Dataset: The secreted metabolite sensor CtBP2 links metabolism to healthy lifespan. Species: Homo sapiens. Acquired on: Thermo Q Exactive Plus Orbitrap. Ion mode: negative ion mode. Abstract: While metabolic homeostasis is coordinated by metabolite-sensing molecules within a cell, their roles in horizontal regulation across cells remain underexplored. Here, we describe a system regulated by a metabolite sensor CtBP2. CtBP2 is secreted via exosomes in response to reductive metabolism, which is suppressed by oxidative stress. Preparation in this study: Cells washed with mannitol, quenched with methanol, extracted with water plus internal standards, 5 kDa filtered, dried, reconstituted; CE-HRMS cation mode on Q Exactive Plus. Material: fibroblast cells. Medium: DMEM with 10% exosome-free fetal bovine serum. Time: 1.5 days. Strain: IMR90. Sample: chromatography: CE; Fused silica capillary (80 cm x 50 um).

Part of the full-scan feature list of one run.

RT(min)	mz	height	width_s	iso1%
4.92	127.051	4.6e4	3	-
4.92	149.047	7.1e3	3	-
4.92	287.117	5.6e3	6	-
4.92	221.024	5.1e3	4	-
4.94	1007.369	1.7e4	5	-
4.95	104.035	1.2e5	5	-
4.95	533.190	2.2e4	6	40
4.95	75.561	1.2e4	5	-
4.95	115.999	6.4e3	8	-
4.95	164.068	5.1e3	6	-
4.96	194.946	8.7e4	6	-
4.96	278.043	1.6e4	9	-
4.96	276.054	5.0e3	8	-
4.97	682.014	3.0e4	14	-
4.97	326.135	2.1e4	8	-
4.97	163.040	1.7e4	9	-
4.97	119.050	1.5e4	8	-
4.97	345.145	7.2e3	6	-
4.97	1008.372	6.5e3	6	-
4.98	124.007	4.1e4	3	-
4.98	147.045	2.1e4	6	13
4.98	108.996	1.0e4	8	-
4.98	89.991	9.7e3	12	-
4.98	530.172	6.2e3	7	-
4.98	241.049	5.8e3	8	-
4.98	120.055	5.5e3	4	-
4.98	148.044	1.9e5	6	5
4.98	165.075	7.2e4	5	-
4.98	262.048	1.3e4	9	-
4.98	246.020	5.7e3	9	-
4.98	361.140	5.3e3	5	-
4.99	182.075	9.2e4	6	-
4.99	211.082	8.0e3	3	-
4.99	310.140	6.6e3	8	-
5.00	336.141	6.4e3	5	-
5.01	154.062	4.6e4	4	8
5.01	93.034	1.2e4	9	-
5.01	696.030	1.1e4	8	22
5.01	150.039	8.9e3	9	-
5.01	252.039	6.0e3	5	-
5.02	146.065	1.2e5	8	-
5.02	266.088	8.8e3	9	-
5.02	72.009	8.6e3	12	-
5.02	128.054	6.6e3	8	-
5.02	299.124	6.5e3	6	-
5.02	341.015	6.4e3	5	-
5.02	279.039	5.4e3	12	-
5.03	116.983	6.9e4	2	-
5.03	96.960	3.1e4	13	-
5.03	128.035	2.8e4	5	-
5.03	146.059	1.9e4	10	-
5.03	147.045	1.6e4	4	-
5.03	555.993	5.7e3	9	-
5.04	124.007	1.3e5	3	-
5.04	274.141	1.3e4	10	15
5.04	181.067	5.2e3	3	-
5.04	243.038	2.5e5	9	6
5.04	291.131	1.7e5	8	11
5.04	127.051	8.6e4	8	-
5.04	216.028	4.6e4	8	-
5.04	235.057	1.6e4	9	-
5.04	250.104	1.3e4	5	11
5.04	313.113	1.2e4	8	-
5.04	270.076	1.1e4	4	-
5.04	101.072	5.3e3	9	-
5.04	286.102	5.1e3	5	-
5.04	257.039	5.0e3	10	-
5.05	264.120	5.4e4	8	16
5.05	480.183	4.4e4	9	23
5.05	710.009	2.1e4	14	-
5.05	683.018	5.7e3	8	-
5.06	578.160	1.4e4	7	29
5.06	79.957	1.0e4	4	-
5.06	570.178	6.3e3	10	30
5.07	108.996	1.1e4	4	-
5.07	168.066	8.3e3	8	-
5.07	280.103	6.0e3	8	-
5.07	98.974	5.4e3	11	-
5.07	432.102	5.1e3	6	-
5.08	104.035	2.3e5	8	4
5.08	74.025	1.0e5	6	-
5.08	202.012	1.9e4	4	-
5.08	155.002	9.4e3	13	-
5.08	223.093	6.2e3	3	-
5.09	119.054	5.6e4	3	-
5.09	301.133	2.0e4	5	-
5.09	334.125	1.9e4	6	-
5.09	75.561	1.3e4	6	-
5.09	120.055	9.9e3	4	-
5.09	118.053	8.7e3	4	-
5.10	74.025	1.0e5	2	-
5.10	131.046	5.7e4	3	-
5.10	237.109	2.0e4	4	-
5.10	279.052	1.6e4	5	8
5.10	267.073	8.9e3	5	-
5.10	76.970	5.4e3	11	-
5.11	216.028	1.2e5	4	5
5.11	515.914	1.3e4	7	-
5.11	307.114	7.0e3	7	-
5.11	284.941	5.5e3	11	-
